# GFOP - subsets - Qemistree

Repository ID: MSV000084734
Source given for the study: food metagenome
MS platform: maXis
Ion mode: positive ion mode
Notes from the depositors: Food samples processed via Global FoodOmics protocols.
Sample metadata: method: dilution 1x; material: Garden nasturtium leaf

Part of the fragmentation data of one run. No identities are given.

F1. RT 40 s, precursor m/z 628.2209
>50%: m/z 315.105 / 336.105
<15%: m/z 337.109 / 316.111 / 625.039 / 134.060 / 319.136 / 336.054

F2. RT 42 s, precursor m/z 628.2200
>50%: m/z 315.104
15-50%: m/z 336.105
<15%: m/z 316.111 / 625.035 / 337.096 / 319.134 / 317.115 / 338.097 / 315.052 / 134.059

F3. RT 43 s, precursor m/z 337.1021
>50%: m/z 147.045
15-50%: m/z 119.049
<15%: m/z 148.048

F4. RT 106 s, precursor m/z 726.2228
>50%: m/z 297.075 / 377.083 / 157.048 / 175.060 / 325.072
15-50%: m/z 713.172 / 139.039 / 499.126 / 129.055 / 685.173 / 557.130 / 517.135 / 245.077 / 622.035 / 163.040 / 273.061 / 111.045 / 667.172 / 695.156
<15%: m/z 298.077 / 269.078 / 121.033 / 326.077 / 720.165 / 500.127 / 158.056

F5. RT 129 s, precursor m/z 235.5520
>50%: m/z 163.039 / 135.044
15-50%: m/z 143.001 / 145.031 / 117.033 / 164.041 / 89.040
<15%: m/z 203.022 / 167.000 / 124.990 / 189.007 / 231.016 / 185.016 / 213.006 / 136.048 / 170.996 / 187.025 / 161.011 / 179.018 / 139.005

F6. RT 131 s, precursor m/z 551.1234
>50%: m/z 163.039
15-50%: m/z 429.072 / 411.061
<15%: m/z 164.042 / 273.029 / 135.043 / 405.071 / 145.028 / 374.075 / 249.029 / 430.075 / 412.066 / 447.081 / 393.054 / 387.062 / 231.019 / 423.081 / 369.048

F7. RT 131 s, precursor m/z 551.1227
>50%: m/z 163.039
15-50%: m/z 429.071
<15%: m/z 411.061 / 164.041 / 273.028 / 135.045 / 405.071 / 145.029 / 393.051 / 374.079 / 249.026 / 231.018 / 387.059 / 447.081 / 430.078 / 423.083 / 412.066

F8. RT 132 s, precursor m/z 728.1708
>50%: m/z 377.084
15-50%: m/z 163.039
<15%: m/z 378.089 / 355.102 / 374.075 / 164.043 / 585.112 / 359.072

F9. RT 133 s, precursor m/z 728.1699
>50%: m/z 377.085
15-50%: m/z 163.039
<15%: m/z 378.088 / 355.103 / 374.076 / 164.043 / 585.113 / 359.074 / 429.071 / 411.061

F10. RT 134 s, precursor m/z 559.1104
>50%: m/z 163.039
15-50%: m/z 409.021
<15%: m/z 164.042 / 378.989 / 145.028 / 135.041 / 377.087 / 410.033 / 427.033 / 345.004 / 391.013 / 165.044 / 372.994 / 330.988 / 363.021 / 379.993

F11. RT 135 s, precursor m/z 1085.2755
>50%: m/z 377.085
15-50%: m/z 551.124 / 374.076 / 378.088
<15%: m/z 163.039 / 551.625 / 552.126 / 747.146 / 379.090 / 375.080 / 585.115

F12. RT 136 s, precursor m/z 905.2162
>50%: m/z 163.039 / 374.076 / 551.123
15-50%: m/z 551.625 / 747.143 / 585.113 / 552.128
<15%: m/z 748.149 / 164.043 / 375.076 / 429.068 / 586.120 / 383.080 / 567.104 / 603.122 / 552.626 / 411.058 / 749.148 / 376.071 / 405.073

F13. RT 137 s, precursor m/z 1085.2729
>50%: m/z 377.085
15-50%: m/z 551.123 / 374.076 / 378.089 / 163.039
<15%: m/z 551.625 / 747.144 / 552.128 / 585.114 / 379.089 / 375.077

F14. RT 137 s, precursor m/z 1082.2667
>50%: m/z 377.084
15-50%: m/z 551.123 / 374.077 / 163.039
<15%: m/z 551.624 / 378.087 / 747.143 / 552.127 / 379.091

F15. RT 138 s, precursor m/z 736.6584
>50%: m/z 163.039 / 377.085 / 378.089 / 379.090
15-50%: m/z 409.021
<15%: m/z 380.091 / 164.043 / 378.993 / 410.017 / 571.054 / 622.023 / 411.062 / 427.025 / 374.083 / 601.082 / 589.047 / 589.088 / 363.018 / 360.072 / 591.087 / 215.054 / 411.022 / 574.091 / 377.012

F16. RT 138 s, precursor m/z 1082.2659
>50%: m/z 377.085
15-50%: m/z 551.124 / 374.076 / 551.626 / 163.040
<15%: m/z 378.088 / 552.126 / 747.145 / 585.115 / 379.091

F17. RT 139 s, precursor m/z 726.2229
>50%: m/z 377.084 / 163.039
<15%: m/z 355.103 / 374.076 / 164.042 / 585.111 / 429.071 / 411.059 / 378.088 / 551.123 / 567.102 / 551.624 / 586.118 / 215.053 / 359.074

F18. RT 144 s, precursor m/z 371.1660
>50%: m/z 163.039
15-50%: m/z 135.044
<15%: m/z 145.028 / 273.028 / 164.042 / 371.164 / 255.016 / 117.035 / 203.021 / 267.040 / 143.002 / 249.029 / 237.009 / 161.011 / 231.016 / 152.986 / 187.029 / 213.007 / 177.051

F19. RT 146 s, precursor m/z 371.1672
>50%: m/z 163.039
<15%: m/z 371.167 / 135.042 / 273.026 / 145.026 / 164.041 / 161.012 / 255.020 / 237.005 / 249.027 / 179.023 / 136.048 / 124.992

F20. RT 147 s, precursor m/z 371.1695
>50%: m/z 163.039
15-50%: m/z 135.045
<15%: m/z 145.026 / 371.168 / 273.028 / 164.041 / 255.019 / 161.012 / 117.033 / 124.991 / 249.027

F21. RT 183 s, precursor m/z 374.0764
>50%: m/z 163.039
15-50%: m/z 135.044
<15%: m/z 255.017 / 237.007 / 145.028 / 164.042 / 117.034 / 218.998 / 359.072 / 200.985 / 215.052 / 256.019 / 333.030

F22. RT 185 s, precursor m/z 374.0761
>50%: m/z 163.039
<15%: m/z 255.018 / 135.044 / 145.030 / 237.008 / 164.043 / 117.034 / 218.996 / 215.053 / 273.027 / 359.072 / 231.018 / 185.017

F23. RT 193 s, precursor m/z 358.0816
>50%: m/z 147.045
15-50%: m/z 119.050 / 257.034
<15%: m/z 197.117 / 179.107 / 148.049 / 137.060 / 135.116 / 203.024 / 249.028 / 143.002 / 284.103 / 133.100 / 231.018 / 283.095 / 124.990 / 239.029 / 161.012 / 149.063 / 343.070 / 307.051 / 213.009 / 164.046 / 311.132 / 165.050 / 191.072 / 197.045 / 215.049 / 189.006 / 161.097 / 279.105 / 177.055

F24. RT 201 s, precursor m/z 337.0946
>50%: m/z 163.039
15-50%: m/z 135.044 / 137.060 / 145.028
<15%: m/z 147.044 / 164.042 / 291.101 / 187.075 / 117.035 / 279.100 / 248.082 / 263.106 / 231.080 / 247.076 / 189.090 / 217.086 / 119.049 / 219.079 / 89.040 / 276.080 / 146.031 / 265.085 / 234.991 / 174.067 / 296.106

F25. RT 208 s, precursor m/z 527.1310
>50%: m/z 147.044
15-50%: m/z 395.066
<15%: m/z 148.048 / 413.077 / 481.168 / 119.048 / 257.033 / 525.155 / 377.055 / 239.023 / 359.043 / 396.073 / 482.173 / 333.028 / 405.072 / 317.033 / 335.044 / 249.021 / 439.157 / 231.020 / 221.011 / 187.031

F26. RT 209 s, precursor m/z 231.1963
>50%: m/z 147.044 / 119.050
15-50%: m/z 91.055 / 124.990
<15%: m/z 143.002 / 161.016 / 179.024 / 203.021 / 148.049 / 169.015 / 98.976 / 185.012 / 213.048 / 56.968 / 157.020 / 139.007 / 189.011 / 93.069

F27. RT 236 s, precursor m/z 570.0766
>50%: m/z 303.051
15-50%: m/z 395.028 / 325.032 / 377.018 / 503.049 / 304.053 / 521.065 / 529.094 / 271.045 / 324.024
<15%: m/z 487.084 / 527.050 / 504.054 / 396.031 / 485.037 / 522.066 / 127.029 / 159.030 / 301.026 / 397.029 / 377.133 / 445.052 / 437.031 / 227.049

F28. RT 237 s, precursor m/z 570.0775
>50%: m/z 303.050
15-50%: m/z 395.030 / 377.019 / 325.033 / 521.060 / 529.096 / 503.051 / 324.023
<15%: m/z 304.053 / 271.042 / 487.084 / 396.032 / 127.038 / 545.061 / 378.024 / 527.048 / 522.065 / 419.030 / 530.093 / 227.052 / 159.026 / 231.049 / 359.011 / 326.034 / 528.039 / 485.041 / 397.031 / 167.028 / 323.985 / 305.055 / 504.054 / 109.028 / 145.045 / 302.974

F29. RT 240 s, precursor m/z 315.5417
>50%: m/z 303.050
15-50%: m/z 149.059
<15%: m/z 304.052 / 98.976 / 105.032 / 257.046 / 158.997 / 150.065 / 237.032 / 229.051 / 219.018 / 177.009 / 285.036 / 97.029 / 143.002 / 153.019 / 140.990 / 124.076 / 192.067 / 201.008 / 305.057 / 161.012

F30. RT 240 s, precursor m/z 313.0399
>50%: m/z 303.051
15-50%: m/z 149.059
<15%: m/z 98.976 / 304.056 / 153.019 / 237.025 / 229.054 / 137.063 / 105.034 / 219.017 / 140.982 / 177.007 / 137.025 / 173.011 / 189.012 / 219.084 / 81.035 / 134.998
